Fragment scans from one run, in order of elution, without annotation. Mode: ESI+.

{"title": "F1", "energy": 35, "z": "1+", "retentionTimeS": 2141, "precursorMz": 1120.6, "msms": [[551.2, 7], [664.4, 7], [761.3, 8], [765.5, 7], [775.3, 5], [779.4, 6], [821.5, 9], [860.5, 14], [878.0, 7], [878.6, 14], [890.7, 6], [906.4, 7], [934.5, 9], [973.5, 8], [989.6, 10], [990.6, 9], [991.6, 16], [1005.6, 6], [1007.4, 50], [1021.6, 19], [1075.6, 17], [1083.7, 11], [1084.5, 6], [1085.4, 12], [1092.5, 38], [1101.6, 25], [1102.6, 100], [1103.6, 65]]}

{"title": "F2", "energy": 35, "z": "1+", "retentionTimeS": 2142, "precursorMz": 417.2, "msms": [[143.1, 4], [161.2, 9], [169.0, 2], [186.0, 7], [232.2, 13], [240.2, 2], [257.2, 3], [303.2, 5], [318.8, 3], [323.0, 4], [329.0, 5], [355.0, 3], [359.0, 2], [365.2, 2], [371.0, 3], [372.2, 2], [373.1, 10], [374.0, 4], [380.5, 2], [381.2, 3], [382.2, 11], [389.1, 6], [389.9, 3], [397.0, 4], [398.3, 8], [399.0, 58], [400.2, 100], [408.6, 3]]}

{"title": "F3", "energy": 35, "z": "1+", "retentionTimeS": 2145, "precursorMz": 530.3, "msms": [[161.2, 10], [228.1, 12], [232.3, 15], [257.0, 7], [299.3, 19], [303.3, 29], [383.0, 11], [400.2, 10], [408.0, 7], [416.0, 7], [417.2, 23], [427.0, 6], [436.1, 12], [437.0, 15], [447.1, 13], [458.1, 8], [471.3, 8], [484.0, 7], [486.0, 17], [486.9, 26], [494.1, 13], [495.3, 19], [502.1, 9], [509.9, 11], [511.2, 25], [512.0, 100], [513.2, 76], [530.1, 7]]}

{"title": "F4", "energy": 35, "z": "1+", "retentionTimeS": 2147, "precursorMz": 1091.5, "msms": [[403.3, 25], [499.6, 13], [516.4, 16], [557.2, 11], [576.2, 12], [627.1, 12], [663.5, 14], [672.2, 12], [769.3, 11], [786.2, 12], [791.6, 19], [798.6, 12], [814.7, 11], [839.4, 14], [840.3, 19], [857.3, 38], [910.6, 17], [911.5, 19], [920.5, 16], [927.3, 18], [928.4, 33], [945.6, 29], [968.7, 13], [976.7, 17], [1056.5, 17], [1072.8, 46], [1073.8, 53], [1074.7, 100]]}

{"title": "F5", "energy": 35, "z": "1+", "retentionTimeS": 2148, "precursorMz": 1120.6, "msms": [[551.2, 8], [662.4, 7], [664.4, 8], [761.3, 10], [765.4, 8], [779.5, 11], [793.5, 7], [860.5, 21], [878.6, 23], [890.6, 9], [973.4, 8], [984.0, 11], [989.5, 16], [991.3, 16], [997.6, 9], [1005.6, 11], [1007.0, 16], [1007.7, 52], [1021.5, 18], [1058.6, 8], [1075.5, 17], [1084.3, 12], [1085.6, 10], [1090.0, 8], [1092.5, 50], [1101.7, 49], [1102.6, 100], [1103.6, 79]]}

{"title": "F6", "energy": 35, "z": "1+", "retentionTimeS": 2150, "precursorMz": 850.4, "msms": [[480.2, 5], [534.3, 7], [551.3, 17], [605.3, 22], [636.5, 5], [646.7, 6], [647.5, 10], [664.4, 65], [690.3, 6], [714.0, 7], [718.4, 41], [728.2, 9], [735.8, 17], [737.3, 6], [756.0, 6], [761.3, 12], [762.4, 9], [764.9, 6], [779.0, 12], [779.6, 100], [804.0, 7], [814.2, 20], [815.4, 5], [816.4, 6], [830.8, 7], [831.5, 10], [832.2, 59], [833.4, 82]]}

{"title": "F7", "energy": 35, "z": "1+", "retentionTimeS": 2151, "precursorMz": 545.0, "msms": [[184.1, 5], [356.0, 66], [357.1, 4], [383.9, 100], [384.9, 5], [385.9, 6], [409.1, 3], [429.7, 3], [431.1, 8], [450.2, 3], [451.0, 8], [457.0, 2], [473.1, 3], [486.1, 3], [499.1, 5], [500.2, 7], [501.1, 11], [502.1, 5], [507.1, 3], [508.2, 3], [509.1, 13], [517.1, 3], [524.3, 6], [525.2, 10], [526.3, 27], [527.1, 52], [528.2, 7], [544.9, 6]]}

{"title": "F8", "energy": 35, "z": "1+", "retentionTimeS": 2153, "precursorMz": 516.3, "msms": [[218.1, 10], [228.0, 10], [257.1, 17], [281.2, 7], [289.2, 24], [299.0, 44], [325.3, 8], [342.0, 10], [353.2, 11], [370.1, 20], [403.3, 15], [421.8, 8], [423.0, 7], [453.8, 9], [470.5, 7], [471.5, 9], [472.2, 17], [473.1, 11], [477.7, 7], [480.2, 18], [481.4, 11], [485.7, 6], [488.0, 15], [495.7, 11], [497.5, 34], [498.1, 100], [499.2, 56], [507.5, 6]]}

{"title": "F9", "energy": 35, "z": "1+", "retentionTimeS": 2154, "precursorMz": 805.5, "msms": [[530.3, 5], [557.3, 7], [619.0, 3], [627.3, 5], [645.2, 6], [668.9, 6], [670.0, 3], [682.8, 6], [690.9, 11], [691.9, 4], [709.2, 3], [711.2, 8], [712.1, 5], [717.2, 3], [718.8, 3], [744.6, 3], [758.9, 7], [760.9, 5], [761.7, 4], [767.0, 4], [768.4, 4], [769.2, 11], [770.3, 6], [784.2, 4], [785.0, 6], [786.9, 37], [787.6, 67], [788.5, 100]]}

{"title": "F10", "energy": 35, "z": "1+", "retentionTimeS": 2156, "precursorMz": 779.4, "msms": [[347.2, 5], [437.3, 14], [480.3, 26], [533.3, 5], [534.3, 16], [551.3, 37], [552.3, 6], [591.3, 8], [609.4, 6], [619.4, 7], [631.3, 5], [636.5, 7], [646.5, 12], [647.4, 14], [648.4, 8], [649.4, 6], [664.4, 53], [665.6, 6], [666.3, 41], [707.4, 6], [733.7, 7], [734.5, 15], [743.4, 10], [744.4, 25], [751.4, 41], [760.6, 26], [761.4, 82], [762.4, 100]]}

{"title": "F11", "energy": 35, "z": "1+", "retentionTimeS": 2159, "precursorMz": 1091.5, "msms": [[403.2, 17], [516.4, 13], [557.2, 10], [602.3, 11], [663.4, 14], [672.5, 19], [726.5, 10], [774.0, 17], [774.7, 12], [791.5, 13], [839.6, 13], [840.5, 13], [857.5, 20], [874.2, 11], [894.5, 10], [910.5, 13], [911.4, 18], [920.5, 15], [928.4, 52], [945.6, 17], [976.7, 16], [1039.3, 13], [1054.6, 12], [1055.5, 15], [1056.5, 19], [1072.3, 26], [1073.4, 77], [1074.5, 100]]}

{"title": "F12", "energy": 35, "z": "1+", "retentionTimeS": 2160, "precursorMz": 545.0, "msms": [[184.1, 5], [356.0, 73], [356.9, 3], [383.9, 100], [384.9, 6], [386.1, 6], [423.1, 3], [431.1, 8], [450.9, 10], [459.0, 3], [485.2, 4], [487.2, 4], [498.0, 4], [499.0, 5], [500.1, 8], [501.1, 14], [502.2, 4], [506.9, 3], [508.2, 5], [509.2, 9], [516.1, 3], [517.3, 4], [523.9, 5], [525.1, 12], [526.3, 39], [527.1, 61], [528.2, 9], [544.9, 6]]}

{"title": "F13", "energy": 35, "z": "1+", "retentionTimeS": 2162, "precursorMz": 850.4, "msms": [[437.4, 5], [491.4, 6], [551.4, 16], [605.3, 25], [647.3, 8], [664.3, 43], [690.4, 7], [714.9, 6], [718.4, 45], [728.0, 5], [735.9, 18], [736.8, 5], [756.2, 5], [757.0, 9], [762.4, 13], [765.8, 5], [779.5, 100], [787.1, 5], [803.6, 9], [812.7, 5], [814.0, 13], [815.5, 6], [816.6, 7], [830.0, 8], [831.4, 18], [832.0, 42], [832.8, 20], [833.6, 79]]}

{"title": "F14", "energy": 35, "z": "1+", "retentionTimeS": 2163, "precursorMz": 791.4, "msms": [[517.1, 2], [557.2, 14], [599.8, 2], [627.2, 3], [628.3, 3], [645.4, 5], [655.1, 5], [668.9, 6], [669.8, 2], [676.3, 3], [677.0, 6], [696.2, 2], [696.9, 3], [697.8, 4], [705.7, 2], [732.1, 2], [744.9, 4], [747.1, 3], [748.1, 3], [752.8, 2], [754.2, 3], [754.9, 6], [755.8, 3], [757.4, 3], [771.0, 8], [772.7, 14], [773.3, 46], [774.4, 100]]}

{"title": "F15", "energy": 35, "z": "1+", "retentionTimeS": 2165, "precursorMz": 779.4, "msms": [[409.2, 5], [437.2, 15], [480.2, 30], [523.3, 5], [534.3, 17], [551.3, 37], [552.3, 5], [591.3, 8], [619.3, 6], [631.3, 5], [636.3, 8], [646.4, 8], [647.4, 16], [648.4, 6], [649.3, 6], [650.4, 6], [664.4, 52], [665.6, 5], [666.4, 44], [717.4, 5], [733.3, 6], [734.4, 20], [743.3, 13], [744.4, 23], [751.4, 41], [760.7, 19], [761.4, 81], [762.4, 100]]}

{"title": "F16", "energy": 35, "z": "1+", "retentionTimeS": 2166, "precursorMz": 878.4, "msms": [[480.2, 5], [551.4, 11], [579.3, 8], [647.4, 5], [650.5, 9], [651.4, 5], [664.3, 13], [666.2, 7], [692.5, 9], [731.4, 5], [741.5, 8], [747.4, 7], [748.3, 8], [749.4, 6], [761.3, 15], [762.4, 6], [763.5, 12], [764.6, 10], [765.4, 57], [779.5, 17], [832.7, 10], [833.5, 16], [842.3, 8], [843.4, 17], [850.4, 71], [859.9, 32], [860.7, 96], [861.5, 100]]}

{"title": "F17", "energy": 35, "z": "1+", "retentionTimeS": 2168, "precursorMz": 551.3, "msms": [[234.1, 3], [249.1, 4], [252.1, 23], [267.0, 4], [306.2, 4], [324.1, 5], [347.3, 10], [363.1, 6], [365.2, 4], [381.2, 7], [409.3, 6], [419.2, 4], [429.0, 3], [437.2, 14], [438.2, 13], [457.0, 7], [466.3, 3], [480.3, 4], [505.2, 5], [506.2, 17], [507.2, 10], [515.1, 10], [516.2, 15], [523.3, 33], [530.8, 7], [532.6, 21], [533.4, 74], [534.3, 100]]}

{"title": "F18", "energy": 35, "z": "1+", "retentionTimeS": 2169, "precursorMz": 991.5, "msms": [[551.3, 10], [664.2, 9], [692.3, 8], [761.4, 13], [763.4, 11], [764.4, 7], [777.4, 12], [779.5, 9], [805.6, 7], [844.5, 6], [854.6, 10], [859.9, 9], [860.6, 16], [861.6, 7], [862.6, 10], [876.7, 13], [877.9, 17], [878.6, 70], [892.5, 24], [945.6, 6], [946.6, 22], [954.9, 7], [955.9, 9], [956.7, 9], [963.6, 56], [972.8, 30], [973.7, 100], [974.5, 75]]}

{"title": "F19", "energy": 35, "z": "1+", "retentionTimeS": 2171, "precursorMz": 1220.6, "msms": [[516.4, 2], [663.4, 3], [672.9, 2], [687.4, 10], [785.1, 2], [800.3, 3], [818.1, 2], [897.5, 3], [969.4, 4], [985.5, 11], [986.5, 3], [1003.6, 3], [1040.5, 5], [1056.1, 3], [1057.1, 4], [1057.8, 3], [1074.7, 4], [1091.5, 4], [1105.8, 3], [1125.5, 2], [1166.1, 3], [1171.3, 5], [1184.2, 6], [1185.6, 8], [1193.6, 3], [1201.6, 12], [1202.6, 100], [1203.7, 8]]}

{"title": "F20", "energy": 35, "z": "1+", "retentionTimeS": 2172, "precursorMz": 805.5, "msms": [[557.3, 8], [645.4, 5], [668.8, 5], [682.4, 4], [683.1, 6], [690.7, 13], [691.7, 4], [708.9, 3], [711.1, 8], [712.0, 4], [725.1, 4], [742.2, 4], [743.0, 4], [745.9, 4], [758.9, 5], [760.1, 6], [761.2, 7], [766.8, 3], [768.7, 4], [769.6, 10], [770.6, 5], [771.5, 5], [773.1, 4], [777.0, 3], [785.1, 14], [786.2, 8], [787.3, 100], [788.4, 98]]}

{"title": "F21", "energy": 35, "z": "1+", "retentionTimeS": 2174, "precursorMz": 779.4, "msms": [[252.0, 6], [437.3, 10], [480.2, 29], [533.5, 6], [534.3, 14], [551.3, 40], [552.2, 7], [591.3, 7], [619.3, 8], [631.4, 6], [636.4, 7], [646.3, 10], [647.3, 19], [648.4, 8], [649.3, 10], [650.4, 5], [664.5, 50], [666.3, 49], [707.4, 6], [716.3, 5], [733.5, 5], [734.4, 20], [743.3, 11], [744.3, 21], [751.5, 35], [760.6, 29], [761.4, 87], [762.4, 100]]}

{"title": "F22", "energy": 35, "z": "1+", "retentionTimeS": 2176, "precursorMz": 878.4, "msms": [[551.3, 11], [579.4, 6], [647.4, 5], [650.5, 6], [651.5, 6], [664.4, 12], [666.3, 5], [692.4, 10], [741.4, 6], [744.4, 5], [747.4, 5], [748.4, 5], [749.4, 6], [761.4, 14], [763.5, 14], [764.5, 9], [765.5, 52], [779.5, 11], [832.6, 6], [833.5, 13], [834.5, 5], [842.0, 7], [843.5, 17], [849.9, 6], [850.6, 57], [860.0, 30], [860.6, 76], [861.5, 100]]}

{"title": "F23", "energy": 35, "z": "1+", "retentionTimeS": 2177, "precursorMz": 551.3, "msms": [[249.0, 3], [252.2, 19], [306.3, 3], [324.1, 6], [347.2, 7], [363.1, 6], [365.2, 4], [381.2, 6], [409.4, 3], [429.0, 4], [436.5, 7], [437.3, 14], [438.2, 13], [454.4, 3], [456.9, 3], [466.2, 4], [480.3, 4], [488.1, 3], [505.3, 4], [506.3, 12], [507.2, 5], [515.1, 9], [516.2, 15], [523.2, 26], [531.1, 7], [532.6, 18], [533.2, 58], [534.2, 100]]}

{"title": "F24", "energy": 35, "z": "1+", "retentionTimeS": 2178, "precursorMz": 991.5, "msms": [[551.3, 11], [664.5, 13], [692.5, 10], [760.3, 6], [761.4, 12], [763.4, 7], [777.4, 14], [805.5, 6], [850.3, 6], [854.7, 8], [855.5, 7], [860.1, 17], [860.7, 14], [861.5, 9], [862.5, 8], [876.8, 14], [877.7, 9], [878.5, 84], [892.5, 25], [945.5, 6], [946.5, 21], [955.3, 16], [956.5, 13], [962.8, 12], [963.6, 59], [972.6, 26], [973.6, 91], [974.6, 100]]}

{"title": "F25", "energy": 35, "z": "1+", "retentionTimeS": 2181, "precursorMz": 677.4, "msms": [[257.1, 8], [303.2, 10], [359.2, 7], [375.2, 17], [400.3, 11], [401.2, 11], [404.1, 10], [417.2, 20], [446.2, 17], [541.1, 11], [554.9, 16], [563.0, 16], [582.9, 21], [583.9, 12], [607.0, 8], [617.2, 8], [631.0, 11], [631.9, 8], [633.0, 15], [634.0, 7], [638.9, 9], [641.0, 23], [641.9, 12], [642.6, 16], [657.1, 19], [658.2, 13], [659.1, 100], [660.2, 47]]}

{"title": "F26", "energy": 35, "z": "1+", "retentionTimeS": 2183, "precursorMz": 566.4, "msms": [[209.1, 25], [210.1, 1], [226.2, 3], [227.3, 6], [228.2, 15], [245.2, 2], [322.2, 67], [323.3, 2], [339.3, 2], [340.3, 10], [341.3, 17], [358.2, 3], [435.4, 85], [436.3, 2], [451.4, 1], [453.4, 43], [454.4, 8], [530.1, 1], [547.9, 13], [548.5, 100]]}

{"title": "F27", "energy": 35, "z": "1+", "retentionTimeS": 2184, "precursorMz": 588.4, "msms": [[249.1, 7], [267.2, 1], [344.3, 6], [345.3, 1], [361.5, 3], [362.2, 32], [363.4, 5], [380.3, 4], [434.5, 1], [457.3, 15], [458.4, 4], [474.6, 7], [475.4, 41], [476.4, 11], [493.6, 3], [544.8, 1], [546.5, 2], [552.4, 3], [568.1, 1], [570.4, 100], [571.5, 26], [586.5, 1], [588.5, 10]]}

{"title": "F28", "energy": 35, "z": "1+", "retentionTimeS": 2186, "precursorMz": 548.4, "msms": [[191.2, 1], [208.3, 5], [209.2, 25], [210.3, 1], [226.1, 6], [227.1, 2], [228.1, 6], [304.2, 1], [321.4, 22], [322.3, 57], [323.2, 3], [339.3, 15], [340.3, 5], [341.3, 7], [416.6, 3], [417.4, 8], [434.6, 36], [435.5, 100], [436.4, 3], [451.4, 3], [452.4, 11], [504.2, 1], [529.6, 5], [530.5, 20]]}

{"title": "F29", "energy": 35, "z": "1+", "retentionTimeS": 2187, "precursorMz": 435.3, "msms": [[191.2, 1], [208.2, 9], [209.1, 38], [210.2, 3], [226.2, 14], [227.1, 2], [228.2, 3], [303.4, 1], [304.3, 2], [321.4, 33], [322.2, 100], [323.3, 2], [339.2, 14], [341.0, 1], [391.0, 2], [416.5, 2], [417.2, 17]]}

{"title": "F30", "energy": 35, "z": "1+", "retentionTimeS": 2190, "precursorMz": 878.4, "msms": [[480.2, 5], [551.4, 10], [579.4, 6], [650.3, 6], [651.3, 6], [664.4, 9], [666.4, 6], [692.3, 11], [744.6, 5], [747.5, 6], [748.5, 5], [749.4, 4], [761.4, 14], [762.4, 4], [763.4, 9], [764.2, 6], [765.3, 52], [779.5, 13], [832.7, 4], [833.5, 14], [834.5, 5], [841.9, 5], [842.7, 7], [843.5, 10], [850.5, 61], [859.7, 11], [860.4, 82], [861.4, 100]]}

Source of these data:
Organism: Homo sapiens
Instrument: Thermo LTQ XL
Material: sweat
Treatment: exercise on treadmill
Fraction: gel slice 7
Method: gel loaded with 175ug_Peptide
Sample: chromatography: Reversed phase; Easy-Spray PepMap 50µm x 150µm, 100Å, 2µm
Title: The in-gel proteomic characterization of exercise-induced sweat - (part III)
